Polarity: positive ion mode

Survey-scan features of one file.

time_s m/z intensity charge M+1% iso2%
21 506.850 2.8e3 - - -
21 196.877 1.8e4 - - -
21 280.095 1.6e4 - - -
21 380.910 7.5e3 - - -
21 246.180 5.1e3 - - -
21 157.108 3.8e3 - - -
21 192.025 3.1e3 - - -
21 479.960 2.0e4 - - -
21 110.071 1.9e4 - - -
21 169.986 1.8e4 - - -
21 353.054 1.5e4 - - -
21 642.932 1.4e4 - - -
21 658.907 1.3e4 - - -
21 399.147 1.3e4 - - -
21 350.930 1.2e4 - - -
21 170.092 1.0e4 - - -
21 532.004 9.6e3 - - -
21 280.986 9.4e3 - - -
21 336.013 8.6e3 - - -
21 374.098 8.5e3 - - -
21 497.931 8.4e3 - - -
21 189.136 7.8e3 - - -
21 513.906 7.7e3 - - -
21 468.892 7.4e3 - - -
21 334.956 6.8e3 - - -
21 660.903 4.8e3 - - -
21 463.984 4.5e3 - - -
21 615.890 4.5e3 - - -
21 452.915 4.4e3 - - -
21 432.228 4.4e3 - - -
21 341.988 4.2e3 - - -
21 301.187 4.2e3 - - -
21 441.853 3.9e3 - - -
21 500.056 3.4e3 - - -
21 326.015 2.8e3 - - -
21 187.958 2.6e3 - - -
21 376.196 2.6e3 - - -
22 435.991 1.6e4 - - -
22 414.003 1.5e4 - - -
22 304.162 1.3e4 - - -
22 539.028 1.2e4 - - -
22 430.009 1.1e4 - - -
22 457.975 1.0e4 - - -
22 516.026 9.2e3 - - -
22 420.018 7.5e3 - - -
22 523.054 6.8e3 - - -
22 151.983 6.7e3 - - -
22 398.033 5.9e3 - - -
22 467.968 5.2e3 - - -
22 636.921 4.8e3 - - -
22 620.945 4.1e3 - - -
22 86.096 4.0e3 - - -
22 391.195 4.0e3 - - -
22 320.977 3.9e3 - - -
22 577.007 3.4e3 - - -
22 483.954 3.0e3 - - -
22 389.128 2.8e3 - - -
22 696.051 2.7e3 - - -
22 195.027 2.7e3 - - -
22 336.952 2.5e3 - - -
22 276.157 1.1e4 - - -
22 283.020 9.8e3 - - -
22 102.055 9.8e3 - - -
22 473.944 9.6e3 - - -
22 298.995 9.4e3 - - -
22 159.076 7.2e3 - - -
22 164.117 6.6e3 - - -
22 315.006 5.7e3 - - -
22 549.059 5.4e3 - - -
22 386.964 4.8e3 - - -
22 347.037 4.6e3 - - -
22 565.035 3.3e3 - - -
22 103.039 3.3e3 - - -
22 462.002 3.2e3 - - -
22 446.903 3.2e3 - - -
22 402.002 2.4e3 - - -
22 219.050 1.8e4 1 7 -
22 255.065 1.7e4 - - -
22 284.081 1.5e4 - - -
22 365.108 1.5e4 - - -
22 408.034 1.2e4 - - -
22 340.023 8.6e3 - - -
22 746.221 6.1e3 - - -
22 293.020 5.9e3 - - -
22 277.049 5.4e3 - - -
22 409.003 5.2e3 - - -
22 254.069 3.6e3 - - -
22 446.136 3.2e3 - - -
22 433.208 3.1e3 - - -
22 402.967 3.0e3 - - -
22 424.925 2.5e3 - - -
22 129.065 1.2e4 - - -
22 114.066 7.7e3 - - -
22 300.059 5.4e3 - - -
22 730.246 5.1e3 1 30 -
22 334.037 4.0e3 - - -
22 260.172 3.7e3 - - -
22 306.063 2.8e3 - - -
22 397.881 2.5e3 - - -
23 90.055 1.8e4 - - -
23 298.056 1.3e4 - - -
23 287.551 1.2e4 - - -
23 584.165 9.5e3 1 22 -
23 269.237 9.2e3 - - -
23 204.151 9.1e3 - - -
23 274.093 8.4e3 - - -
23 568.190 7.4e3 - - -
23 381.963 5.0e3 - - -
23 487.033 4.3e3 - - -
23 391.149 4.0e3 - - -
23 196.880 3.3e3 - - -
23 419.864 3.2e3 - - -
23 608.189 3.1e3 - - -
23 413.132 3.1e3 - - -
23 503.008 2.9e3 - - -
23 451.079 2.8e3 - - -
23 352.065 2.5e3 - - -
23 705.192 1.7e4 1 22 -
23 102.091 1.5e4 - - -
23 689.219 1.4e4 1 21 -
23 332.096 8.2e3 - - -
23 473.120 5.4e3 - - -
23 488.261 4.5e3 - - -
23 359.925 4.4e3 - - -
23 138.055 3.5e3 - - -
23 308.093 2.9e3 - - -
23 257.236 2.7e3 - - -
23 668.030 2.6e3 - - -
23 263.018 1.4e4 - - -
23 343.208 6.1e3 - - -
23 403.087 5.7e3 - - -
23 329.196 4.9e3 - - -
23 345.218 4.5e3 - - -
23 301.044 4.2e3 - - -
23 272.173 4.1e3 - - -
23 317.194 4.0e3 - - -
23 201.087 3.4e3 - - -
23 127.031 3.1e3 - - -
23 359.202 2.9e3 - - -
23 333.145 2.6e3 - - -
23 867.247 2.6e3 - - -
23 247.202 2.5e3 - - -
24 371.113 1.8e4 - - -
24 228.081 1.5e4 - - -
24 112.050 1.4e4 - - -
24 362.015 1.4e4 - - -
24 361.185 1.0e4 - - -
24 346.042 9.8e3 - - -
24 187.110 9.5e3 - - -
24 330.061 7.0e3 - - -
24 484.283 6.2e3 - - -
24 363.190 5.4e3 - - -
24 369.251 5.2e3 1 29 -
24 245.115 5.2e3 - - -
24 517.268 5.0e3 - - -
24 375.222 4.8e3 - - -
24 293.948 4.8e3 - - -
24 234.911 4.6e3 - - -
24 246.183 4.4e3 - - -
24 338.184 4.2e3 - - -
24 152.057 4.2e3 - - -
24 360.226 4.1e3 - - -
24 249.110 4.0e3 - - -
24 315.060 4.0e3 - - -
24 385.132 3.5e3 - - -
24 374.217 3.5e3 - - -
24 386.029 3.5e3 - - -
24 373.219 3.2e3 - - -
24 173.092 3.2e3 - - -
24 383.999 3.1e3 - - -
24 327.069 3.1e3 - - -
24 306.132 2.8e3 - - -
24 319.141 2.7e3 - - -
24 487.257 2.7e3 - - -
24 388.232 2.6e3 - - -
24 320.984 2.5e3 - - -
24 414.979 2.5e3 - - -
24 400.235 2.4e3 - - -
24 172.134 1.1e4 - - -
24 405.210 7.9e3 1 20 -
24 192.159 6.1e3 - - -
24 268.053 5.0e3 - - -
24 234.908 4.7e3 - - -
24 139.087 3.7e3 - - -
24 166.087 3.2e3 - - -
24 319.999 2.7e3 - - -
24 363.004 2.5e3 - - -
24 88.021 2.5e3 - - -
24 146.028 1.3e4 - - -
24 275.936 7.5e3 - - -
24 100.021 2.6e3 - - -
24 321.938 2.5e3 - - -
24 370.841 2.5e3 - - -
25 193.931 8.5e3 - - -
25 161.981 7.1e3 - - -
25 145.050 6.7e3 - - -
25 192.032 6.6e3 - - -
25 283.985 6.0e3 - - -
25 223.965 4.7e3 - - -
25 207.989 3.6e3 - - -
25 147.113 2.6e3 - - -
25 270.955 7.1e3 - - -
25 316.997 5.7e3 - - -
25 261.948 5.0e3 - - -
25 179.991 4.5e3 - - -
25 163.969 4.2e3 - - -
26 203.053 1.7e4 - - -
26 204.997 1.4e4 - - -
26 265.026 7.8e3 - - -
26 296.067 6.1e3 - - -
26 344.034 3.1e3 - - -
26 218.983 1.1e4 - - -
26 265.023 8.4e3 - - -
26 270.952 6.4e3 - - -
26 292.200 3.7e3 1 17 -
26 189.019 3.5e3 - - -
26 229.158 4.1e3 - - -
26 139.532 3.1e3 - - -
27 218.151 3.8e3 - - -
27 130.527 2.6e3 - - -
27 233.915 2.5e3 - - -
27 112.007 4.2e3 - - -
27 113.034 4.1e3 - - -
27 266.888 2.5e3 - - -
28 203.150 9.6e3 - - -
28 172.976 3.2e3 - - -
28 232.016 5.9e3 - - -
28 236.995 3.7e3 - - -
28 207.030 2.6e3 - - -
29 232.013 6.1e3 - - -
29 646.045 7.6e3 1 21 7
30 223.008 7.9e3 - - -
30 185.023 5.7e3 - - -
30 255.006 4.3e3 - - -
30 266.892 3.1e3 - - -
30 630.076 2.7e3 - - -
30 156.043 6.4e3 - - -
30 205.102 4.0e3 - - -
30 255.945 3.1e3 - - -
31 123.040 5.7e3 - - -
31 245.045 3.0e3 - - -
31 220.026 2.9e3 - - -
31 112.978 2.9e3 - - -
31 257.979 2.8e3 - - -
31 144.998 2.6e3 - - -
31 188.129 9.9e3 - - -
31 159.969 9.1e3 - - -
31 277.107 5.5e3 - - -
31 151.036 2.7e3 - - -
31 108.536 2.5e3 - - -
31 141.000 1.5e4 - - -
31 77.039 1.1e4 - - -
31 280.096 8.5e3 - - -
31 88.023 8.1e3 - - -
31 199.188 4.5e3 - - -
32 136.062 1.3e4 - - -
32 169.047 3.2e3 - - -
32 125.071 3.0e3 - - -
32 182.986 2.8e3 - - -
32 202.038 6.5e3 - - -
32 236.073 1.1e4 - - -
32 196.986 9.4e3 - - -
32 263.012 5.3e3 - - -
32 210.020 4.5e3 - - -
32 327.061 4.3e3 - - -
32 274.185 3.9e3 - - -
32 192.007 3.7e3 - - -
32 351.020 3.7e3 2 26 -
32 515.142 2.7e3 - - -
33 112.050 1.6e4 - - -
33 203.142 1.4e4 - - -
33 371.113 1.3e4 - - -
33 228.081 9.2e3 - - -
33 172.134 7.2e3 - - -
33 361.185 7.0e3 - - -
33 362.010 6.1e3 - - -
33 368.989 5.8e3 - - -
33 346.040 5.1e3 - - -
33 277.032 4.1e3 - - -
33 100.022 3.1e3 - - -
33 364.063 5.4e3 - - -
33 192.160 4.6e3 - - -
33 226.961 1.7e4 - - -
33 152.003 1.5e4 1 5 -
33 201.007 1.4e4 - - -
33 234.028 1.1e4 - - -
33 309.049 1.1e4 - - -
33 139.018 9.6e3 - - -
33 136.024 9.0e3 - - -
33 264.038 6.7e3 - - -
33 154.035 5.2e3 - - -
33 252.988 4.2e3 - - -
33 173.010 4.1e3 - - -
33 231.085 3.7e3 - - -
33 244.971 3.5e3 - - -
33 211.037 3.4e3 - - -
33 316.990 3.1e3 - - -
33 408.976 2.9e3 - - -
33 226.083 2.8e3 - - -
33 353.013 2.8e3 - - -
33 166.086 2.7e3 - - -
33 195.064 2.6e3 - - -
34 110.009 1.5e4 - - -
34 198.037 1.2e4 - - -
34 110.975 1.1e4 - - -
34 304.033 8.2e3 - - -
34 206.034 7.5e3 - - -
34 311.976 4.7e3 - - -
34 167.509 4.7e3 - - -
34 158.505 4.7e3 - - -
34 389.051 4.6e3 1 20 -
34 297.015 4.1e3 - - -
34 377.024 3.6e3 - - -
34 213.074 3.5e3 - - -
34 320.979 3.2e3 - - -
34 339.014 2.8e3 - - -
34 459.012 2.8e3 - - -
34 382.030 2.8e3 - - -
34 426.996 2.7e3 - - -
34 183.007 2.4e3 - - -
34 346.996 1.5e4 - - -
34 145.050 7.2e3 - - -
34 393.002 5.8e3 - - -
34 204.380 4.9e3 - - -
34 341.982 4.0e3 - - -
34 365.005 3.8e3 - - -
34 354.943 2.7e3 - - -
34 338.181 3.2e3 - - -
34 96.045 8.9e3 - - -
34 302.970 8.5e3 - - -
34 80.050 3.5e3 - - -
35 265.023 1.8e4 - - -
35 350.040 4.6e3 - - -
35 135.028 2.9e3 - - -
35 439.006 2.5e3 - - -
35 324.046 1.1e4 - - -
35 374.029 8.2e3 - - -
35 236.973 7.8e3 - - -
35 322.045 2.7e3 - - -
36 272.970 1.8e4 - - -
36 193.003 1.7e4 - - -
36 237.989 1.6e4 - - -
36 357.036 1.5e4 1 21 -
36 374.025 1.2e4 - - -
36 311.031 8.9e3 - - -
36 137.891 8.0e3 - - -
36 120.019 5.0e3 - - -
36 216.017 3.9e3 - - -
36 401.058 3.6e3 - - -
36 394.983 3.1e3 - - -
36 288.028 2.9e3 - - -
36 94.040 2.7e3 - - -
36 341.059 2.6e3 - - -
36 256.994 2.4e3 - - -
36 205.021 1.6e4 - - -
36 295.064 1.2e4 - - -
36 409.000 1.2e4 1 13 -
36 117.519 7.9e3 - - -
36 239.009 7.2e3 - - -
36 156.020 5.9e3 - - -
36 258.946 5.1e3 - - -
36 108.515 3.6e3 - - -
36 126.524 3.6e3 - - -
36 481.015 3.1e3 - - -
36 208.977 2.7e3 - - -
36 207.023 2.6e3 - - -
36 499.028 1.1e4 1 16 -
37 218.980 3.1e3 - - -
37 332.076 2.7e3 - - -
37 362.994 5.5e3 - - -
37 296.125 3.2e3 - - -
37 317.979 2.9e3 - - -
38 422.027 1.4e4 - - -
38 390.985 4.3e3 1 17 -
38 460.964 3.7e3 - - -
38 406.049 2.6e3 - - -
38 419.989 2.4e3 - - -
38 347.024 1.4e4 - - -
38 404.015 1.3e4 1 16 -
38 213.016 8.9e3 - - -
38 227.069 3.2e3 - - -
38 229.155 1.2e4 1 12 -
38 227.066 3.5e3 - - -
38 257.979 3.3e3 - - -
38 211.519 2.9e3 - - -
39 202.514 4.3e3 - - -
39 112.007 2.8e3 - - -
39 128.951 1.5e4 - - -
39 277.032 2.4e3 - - -
40 282.119 1.3e4 1 12 -
40 150.077 4.4e3 - - -
40 405.207 9.2e3 1 17 -
40 202.517 4.2e3 - - -
40 492.034 2.7e3 1 25 34
41 370.052 5.8e3 1 15 -
41 247.044 3.2e3 - - -
41 320.945 3.1e3 - - -
41 267.039 3.0e3 - - -
41 163.016 2.6e3 - - -
41 265.973 2.4e3 - - -
